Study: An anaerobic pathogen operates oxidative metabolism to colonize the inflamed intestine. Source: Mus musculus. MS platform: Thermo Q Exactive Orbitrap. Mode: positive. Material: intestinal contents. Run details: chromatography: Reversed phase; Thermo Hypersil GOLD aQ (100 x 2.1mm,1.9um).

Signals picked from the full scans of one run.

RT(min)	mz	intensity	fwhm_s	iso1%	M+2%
1.64	101.0235	3.7e6	3	5	-
1.64	362.1557	2.2e6	3	16	-
1.64	337.1063	1.1e6	3	16	-
1.64	208.0718	1.1e6	2	11	-
1.64	411.1510	9.6e5	3	19	-
1.65	271.1401	4.7e6	3	12	-
1.65	239.1027	1.9e6	3	13	-
1.65	375.2238	1.8e6	3	21	-
1.65	267.6372	9.0e5	3	26	-
1.65	174.1238	8.8e5	2	-	-
1.65	476.2716	1.5e6	2	23	-
1.65	188.0555	8.9e5	3	-	-
1.66	247.1289	5.0e6	3	11	-
1.66	153.0660	4.2e6	1	-	-
1.66	232.1293	2.7e6	3	9	-
1.66	290.1710	2.6e6	3	14	-
1.66	238.6394	2.5e6	2	23	-
1.66	253.1183	2.0e6	3	11	-
1.66	260.1969	1.4e6	3	16	-
1.66	188.1157	1.3e6	4	-	-
1.66	636.2472	1.3e6	3	-	-
1.67	266.1863	1.1e6	3	17	-
1.67	246.1449	3.7e6	3	9	-
1.68	153.0659	5.9e6	1	7	-
1.68	132.0656	1.9e6	3	-	-
1.68	232.0453	1.4e6	3	-	-
1.68	132.1020	7.1e6	1	-	-
1.68	137.0459	6.6e6	1	-	-
1.69	118.0862	2.3e6	13	-	-
1.69	386.6588	2.0e6	4	38	-
1.69	201.0871	1.5e6	3	8	-
1.69	428.1412	1.1e6	3	16	-
1.69	332.1451	9.7e5	10	-	-
1.70	233.1496	6.9e6	3	11	-
1.70	290.1346	1.8e6	3	11	-
1.70	276.1554	1.3e6	4	15	-
1.70	94.0654	1.1e6	2	-	-
1.71	395.2024	1.0e6	4	-	-
1.71	253.0931	2.7e6	3	12	-
1.71	212.1030	2.4e6	3	18	-
1.71	302.1346	1.2e6	7	18	-
1.71	312.1206	9.5e5	2	10	-
1.71	371.2288	9.5e5	5	-	-
1.71	374.2397	1.2e6	3	17	-
1.71	343.1975	1.0e6	3	16	-
1.71	187.6236	9.1e5	3	-	-
1.72	384.1876	1.2e6	3	17	-
1.72	334.1607	1.1e6	3	19	-
1.72	133.0989	1.6e6	3	9	-
1.72	471.2197	1.0e6	2	-	-
1.73	281.6346	2.2e6	4	30	-
1.74	405.1615	3.7e6	3	17	-
1.74	212.1156	1.2e6	3	-	-
1.74	317.1819	1.0e6	3	-	-
1.75	254.1611	1.6e6	3	15	-
1.75	293.1131	1.1e6	5	15	-
1.75	180.1363	3.9e6	3	21	-
1.75	361.1716	9.7e5	3	-	-
1.75	175.1078	9.0e6	3	-	-
1.75	359.2651	2.2e6	3	20	-
1.75	184.0605	1.6e6	1	-	-
1.75	288.2029	1.0e6	3	-	-
1.76	462.1830	8.3e6	3	18	3
1.76	415.1822	1.4e6	3	23	-
1.76	386.1305	1.1e6	3	17	-
1.77	127.0502	3.3e6	2	5	-
1.77	229.1184	2.0e6	4	13	-
1.77	230.1024	1.4e6	8	-	-
1.77	264.1013	1.3e6	3	12	-
1.78	261.1446	3.7e6	3	12	-
1.78	233.1133	2.0e6	3	9	-
1.78	247.1289	3.4e6	3	12	22
1.78	303.1663	2.8e6	3	12	-
1.78	276.1442	1.2e6	4	14	-
1.79	292.2019	4.3e6	3	18	-
1.79	180.0881	1.4e6	3	8	-
1.79	294.1547	4.8e6	6	14	-
1.79	147.0441	1.5e6	3	9	-
1.79	146.1653	9.9e5	3	-	-
1.79	260.1605	9.5e5	4	12	-
1.80	388.1350	5.2e6	3	16	2
1.80	285.0829	1.5e6	3	11	-
1.82	234.0874	1.5e6	3	11	-
1.82	140.0819	3.1e6	2	7	-
1.82	273.1444	1.0e6	3	12	-
1.82	283.1400	3.4e6	3	13	-
1.83	342.1658	1.0e6	3	15	-
1.84	362.1556	2.3e6	4	17	5
1.84	260.1969	2.1e6	3	13	-
1.84	272.2024	1.9e6	3	27	-
1.84	169.0608	1.2e6	2	9	-
1.84	408.2240	9.9e5	3	25	-
1.85	207.0798	1.6e6	3	-	-
1.85	144.9822	1.1e6	6	-	-
1.86	517.2253	1.4e6	4	23	36
1.86	376.1713	1.6e6	3	19	-
1.86	265.1946	1.1e6	3	-	-
1.89	347.1560	4.8e6	7	16	-
1.89	212.1029	1.8e6	2	-	-
1.89	98.5122	9.2e5	32	-	-
1.89	132.0959	1.3e6	2	-	-
1.89	389.1665	1.1e6	7	20	-
1.89	132.1078	1.1e6	4	-	-
1.90	228.0502	3.1e6	4	10	-
1.90	472.2822	1.7e6	4	46	-
1.90	212.1030	2.4e6	2	-	-
1.90	194.1395	1.3e6	3	-	-
1.90	307.1222	1.2e6	3	-	-
1.90	320.1716	9.2e5	2	20	-
1.92	159.1493	1.1e6	3	9	-
1.92	160.1081	9.2e5	3	-	-
1.92	410.1669	1.6e6	4	20	-
1.92	273.1444	1.2e6	3	12	-
1.93	203.1392	8.1e6	3	10	-
1.93	166.0724	1.8e6	3	6	-
1.95	398.1558	1.4e6	3	18	-
1.95	228.1707	2.0e6	3	11	-
1.96	261.1445	4.9e6	3	12	-
1.96	285.1557	1.2e6	4	12	-
1.96	151.0966	3.2e6	1	-	-
1.97	288.2029	1.1e6	4	15	-
1.97	375.1873	8.7e5	4	15	-
1.98	325.6713	1.1e6	3	28	-
1.98	151.0966	4.9e6	2	7	-
1.98	168.1231	2.5e6	3	7	-
1.98	173.0786	1.0e6	3	-	-
1.98	232.1292	8.8e5	3	10	-
2.00	269.1132	1.8e6	4	15	3
2.00	334.1608	1.6e6	4	14	-
2.00	218.1388	1.1e6	3	12	-
2.01	203.0816	8.8e5	3	-	-
2.01	221.0922	3.5e6	3	13	-
2.02	290.1346	1.0e6	7	13	-
2.02	226.1187	1.2e6	4	21	-
2.02	190.1075	1.1e6	8	10	15
2.03	160.0758	8.7e5	3	10	-
2.03	320.1453	3.3e6	4	13	-
2.03	389.2142	1.6e6	3	16	-
2.04	299.1350	1.1e6	3	15	-
2.04	189.1235	4.6e6	3	9	-
2.04	425.2030	1.3e6	4	20	-
2.05	118.0862	2.2e6	13	-	-
2.05	213.0871	2.0e6	3	9	-
2.05	304.1503	9.2e5	4	14	-
2.05	391.1822	1.3e6	4	17	-
2.05	280.1292	9.6e5	3	12	-
2.05	276.1555	9.0e5	4	15	-
2.05	296.1241	8.6e5	4	14	-
2.07	333.1920	1.5e6	3	19	-
2.07	303.1663	9.2e5	3	14	11
2.09	239.1028	2.4e6	4	11	-
2.09	202.1075	1.1e6	3	21	-
2.09	369.1875	9.0e5	3	34	-
2.10	284.1606	1.8e6	4	15	-
2.11	361.1717	1.3e6	5	16	-
2.14	318.1661	9.0e5	4	15	-
2.14	337.0795	1.8e6	4	11	-
2.14	453.2093	8.8e5	3	16	-
2.15	180.1021	1.4e6	4	12	-
2.15	306.1660	1.3e6	4	12	-
2.15	376.1715	9.5e5	4	15	-
2.17	412.1351	9.5e5	4	-	-
2.18	203.1392	8.1e6	3	9	1
2.19	283.1038	3.7e6	3	11	-
2.19	151.0616	2.8e6	3	6	-
2.21	285.1558	6.5e6	3	13	-
2.21	118.0862	2.2e6	5	-	-
2.21	405.1617	1.2e6	4	18	-
2.22	356.1201	4.1e6	4	17	-
2.22	174.1490	1.3e6	3	9	-
2.23	286.1398	1.2e6	10	-	-
2.23	290.1710	9.2e5	3	-	-
2.24	226.1187	1.4e6	3	11	-
2.25	394.1279	1.0e6	4	16	-
2.25	251.1503	8.9e5	4	13	-
2.26	233.1133	2.2e6	4	10	-
2.26	354.1295	1.6e6	4	16	-
2.26	254.1387	8.9e5	3	14	-
2.27	303.1451	1.7e6	3	-	-
2.28	189.1235	2.4e6	3	-	-
2.28	347.1561	2.0e6	5	15	-
2.28	322.1067	2.3e6	4	13	4
2.28	413.1237	1.4e6	3	16	5
2.29	863.3374	1.1e6	3	77	-
2.30	182.0926	1.3e6	4	9	-
2.30	253.1183	2.7e6	4	13	-
2.31	247.1112	1.2e6	4	-	-
2.31	205.1079	1.5e6	3	21	-
2.32	265.0853	2.8e6	4	11	5
2.32	379.1281	3.2e6	4	15	5
2.32	409.2081	8.7e5	3	-	-
2.33	380.1122	2.6e6	4	15	5
2.33	187.1442	2.5e6	3	21	-
2.33	318.1660	1.6e6	4	15	-
2.34	373.2809	1.3e6	3	18	-
2.34	314.1445	2.0e6	3	12	-
2.35	311.1237	8.6e5	4	19	-
2.37	342.1660	5.1e6	5	15	1
2.37	355.1975	9.7e5	9	17	-
2.37	703.2893	9.3e5	4	29	7
2.39	459.1973	3.4e6	4	22	-
2.40	256.1768	3.1e6	4	12	-
2.40	361.1717	7.8e6	4	15	2
2.40	294.1448	2.7e6	3	14	-
2.40	306.1449	2.6e6	3	15	-
2.40	361.1981	1.7e6	4	19	-
2.42	782.3112	1.3e6	5	73	-
2.43	263.0962	9.5e5	4	13	8
2.46	254.0772	9.8e5	5	12	-
2.48	162.0551	3.0e6	4	10	-
2.48	224.0555	2.9e6	3	10	-
2.49	118.0862	2.3e6	21	-	-
2.49	334.1608	1.5e6	4	14	-
2.49	243.0977	1.4e6	4	13	-
2.49	127.0502	6.0e6	1	5	1
2.49	215.1392	1.8e6	16	-	-
2.52	267.1340	4.2e6	4	13	-
2.52	304.1504	1.6e6	9	13	-
2.52	415.1712	1.3e6	7	20	3
2.52	98.5122	9.5e5	46	-	-
2.52	674.2629	8.5e5	6	32	7
2.53	579.2399	2.7e6	4	26	6
2.55	279.1340	1.2e6	4	-	-
2.56	288.1429	1.4e6	4	-	-
2.57	414.2024	1.0e6	4	24	-
2.57	433.1930	9.4e5	4	18	-
2.59	100.1123	2.7e6	3	7	-
2.60	281.1132	1.7e6	4	17	-
2.60	292.2019	1.2e6	3	20	-
2.60	431.2501	1.0e6	4	21	-
2.61	118.0862	2.2e6	9	-	-
2.64	297.1082	3.0e6	4	13	-
2.66	247.1289	8.6e6	4	11	-
2.66	245.0955	1.4e6	4	10	5
2.66	201.1473	1.1e6	3	21	-
2.69	361.1717	9.8e5	5	18	-
2.70	328.1867	3.6e6	5	17	-
2.70	303.0711	2.1e6	5	14	-
2.70	174.1366	1.4e6	1	-	-
2.71	346.1609	1.9e6	4	15	2
2.72	174.1366	7.0e6	1	-	-
2.72	128.1310	1.2e6	1	-	-
2.73	128.1310	3.6e6	1	-	-
2.74	362.1557	3.6e6	4	-	-
2.74	127.1247	9.8e5	1	-	-
2.74	279.1010	2.9e6	4	11	5
2.74	348.1765	1.2e6	4	-	-
2.74	462.2193	8.8e5	4	22	-
2.76	579.2396	1.7e6	4	-	-
2.77	173.1304	5.1e6	2	13	6
2.77	127.1247	2.1e6	2	-	-
2.77	166.0863	1.2e6	1	-	-
2.77	419.1771	1.3e6	5	-	-
2.79	231.1340	1.4e6	4	11	-
2.79	120.0807	5.7e6	1	9	-
2.80	118.0862	2.2e6	6	-	-
2.80	328.1389	1.5e6	13	16	-
2.83	149.0598	1.4e6	2	-	-
2.83	272.1240	1.3e6	4	16	-
2.84	334.1607	8.7e6	4	13	1
2.84	289.0916	3.4e6	4	-	-
2.84	331.1650	3.0e6	4	22	-
2.84	168.0929	1.7e6	4	-	-
2.84	437.2029	8.6e5	3	20	-
2.84	131.0492	2.1e6	3	12	-
2.85	103.0543	7.4e6	3	8	-
2.85	121.0841	7.4e6	3	-	-
2.85	100.0758	1.7e6	3	-	-
2.85	149.0598	1.7e6	3	9	-
2.85	107.0491	1.4e6	4	8	-
2.85	167.0834	1.2e6	4	15	-
2.86	118.0862	2.5e6	8	-	-
2.86	375.1872	1.8e6	5	21	-
2.86	188.0682	1.7e6	4	13	-
2.87	98.5122	9.8e5	34	-	-
2.87	449.1877	8.6e5	5	24	-
2.87	131.0492	1.6e6	2	-	-
2.87	288.1916	9.6e5	4	19	-
2.87	187.1441	9.1e5	2	-	-
2.89	362.1556	1.2e6	4	15	-
2.89	391.2185	8.9e5	4	20	-
2.90	383.2036	1.7e6	11	-	-
2.90	373.2808	8.7e5	5	21	-
2.91	187.1442	1.7e6	4	-	-
2.97	118.0862	2.3e6	3	-	-
3.00	311.1238	2.5e6	5	14	-
3.01	374.1978	2.5e6	4	34	-
3.02	447.2086	9.3e5	4	18	-
3.05	200.0919	1.1e6	3	10	-
3.05	279.0976	3.7e6	5	16	-
3.05	118.0862	2.2e6	10	-	-
3.05	425.2394	2.2e6	4	-	-
3.05	160.0970	1.7e6	4	8	-
3.06	100.0759	2.4e6	4	6	-
3.06	187.1443	1.6e6	4	20	-
3.11	315.1702	1.3e6	4	18	-
3.11	219.1341	6.3e6	4	10	1
3.12	336.1553	3.0e6	4	17	-
3.14	151.0391	1.1e6	6	9	-
3.16	342.1296	3.5e6	9	15	-
3.16	302.1711	1.3e6	4	15	-
3.19	550.2720	1.3e6	4	27	-
3.20	295.1290	3.2e6	4	15	-
3.25	304.1503	2.4e6	4	13	-
3.26	453.1980	1.7e6	4	20	3
3.27	246.1449	2.4e6	6	-	-
3.29	260.1606	2.8e6	5	12	-
3.29	355.1611	1.2e6	8	-	-
3.31	398.1415	4.4e6	4	16	10
3.31	302.1766	9.9e5	3	30	-
3.31	486.2466	9.3e5	4	58	-
3.31	425.2393	1.4e6	4	19	-
3.32	281.1496	9.5e5	4	16	-
3.33	118.0862	2.1e6	20	-	-
3.33	324.1554	2.1e6	4	16	-
3.34	362.1557	7.5e6	4	15	2
3.34	439.6767	1.3e6	4	43	-
3.36	294.1813	1.3e6	4	15	-
3.37	408.1137	1.2e6	4	15	-
3.38	348.1401	9.3e5	4	16	-
3.39	217.1048	1.7e6	3	9	-
3.40	212.1494	2.6e6	3	9	-
3.41	367.2050	4.2e6	4	21	4
3.41	242.0999	1.4e6	3	11	-
3.42	384.1149	2.2e6	3	16	-
3.44	330.1659	1.7e6	4	15	-
3.44	316.1867	1.9e6	5	15	-
3.44	318.2023	9.4e5	3	16	-
3.47	180.0880	1.2e6	3	9	-
3.47	233.1497	7.2e6	4	-	-
3.48	421.1340	2.5e6	4	19	3
3.48	368.1452	2.3e6	4	17	2
3.48	443.1160	1.8e6	4	17	4
3.48	98.5122	8.6e5	7	-	-
3.51	281.1496	4.8e6	5	15	-
3.51	435.1474	9.9e5	3	15	-
3.51	376.1714	1.2e6	4	19	4
3.54	412.1649	1.1e6	7	-	-
3.54	304.1503	6.6e6	4	13	1
3.55	219.1341	5.1e6	4	9	1
3.57	416.2867	9.5e5	3	21	-
3.58	118.0862	2.0e6	13	-	-
3.58	243.1341	8.7e5	4	12	-
3.58	247.1290	2.5e6	4	10	-
3.58	417.1867	8.9e5	3	20	-
3.59	261.1446	4.5e6	4	12	-
3.59	362.1557	2.0e6	4	14	-
3.59	342.1559	1.3e6	4	-	-
3.59	463.2035	1.2e6	4	18	-
3.60	492.1838	9.5e5	3	25	5
3.61	341.1569	2.9e6	3	-	-
3.63	362.1921	8.6e5	3	19	-
3.63	246.1450	3.0e6	4	11	-
3.65	290.1711	1.9e6	3	12	-
3.65	187.1443	1.8e6	3	22	-
3.67	419.1773	1.7e6	4	16	-
3.67	490.1604	1.1e6	4	18	5
3.67	331.1976	1.1e6	4	17	-
3.69	217.0643	1.1e6	4	10	5
3.69	237.1235	3.8e6	3	12	-
3.71	228.0690	1.3e6	3	10	5
3.71	260.1607	4.1e6	4	12	-
3.71	181.0497	1.3e6	4	10	-
3.71	391.0871	9.6e5	4	-	-
3.72	279.1341	6.4e6	4	15	-
3.75	395.1563	1.9e6	3	16	2
3.75	223.1079	2.3e6	3	12	-
3.76	118.0862	2.1e6	3	-	-
3.76	361.1717	1.9e6	6	-	-
3.78	356.1201	6.5e6	3	13	1
3.78	274.1761	1.1e6	3	14	-
3.79	307.1653	1.8e6	3	16	-
3.79	242.1864	1.6e6	3	13	-
3.80	237.1579	1.0e6	3	25	-
3.80	346.1133	1.3e6	3	17	-
3.80	473.3085	1.1e6	3	24	-
3.82	249.1269	1.5e6	3	12	4
3.82	556.2363	1.1e6	3	22	6
3.83	348.1766	1.6e6	4	15	-
3.84	304.1504	1.2e6	4	13	-
3.85	247.1290	6.9e6	3	11	-
3.85	307.1401	1.2e6	3	13	-
3.86	523.2912	1.4e6	3	52	-
3.86	349.1964	1.3e6	3	55	-
3.86	404.1528	1.1e6	3	20	-
3.86	382.1707	1.6e6	3	15	3
3.88	376.1715	6.5e6	3	16	2
3.88	203.1392	6.3e6	3	10	1
3.88	118.0862	2.1e6	13	-	-
3.90	233.1497	3.7e6	3	12	-
3.90	304.1867	9.1e5	3	16	-
3.91	338.1709	1.1e6	3	17	-
3.91	384.1877	9.8e5	3	17	-
3.92	276.1707	1.0e6	3	18	-
3.93	146.0601	1.0e6	3	10	4
3.93	380.7135	9.1e5	2	38	-
3.93	242.1863	2.5e6	3	13	-
3.93	391.2074	9.8e5	4	19	-
3.93	216.1021	9.6e5	3	14	20
3.93	520.2251	9.3e5	3	19	-
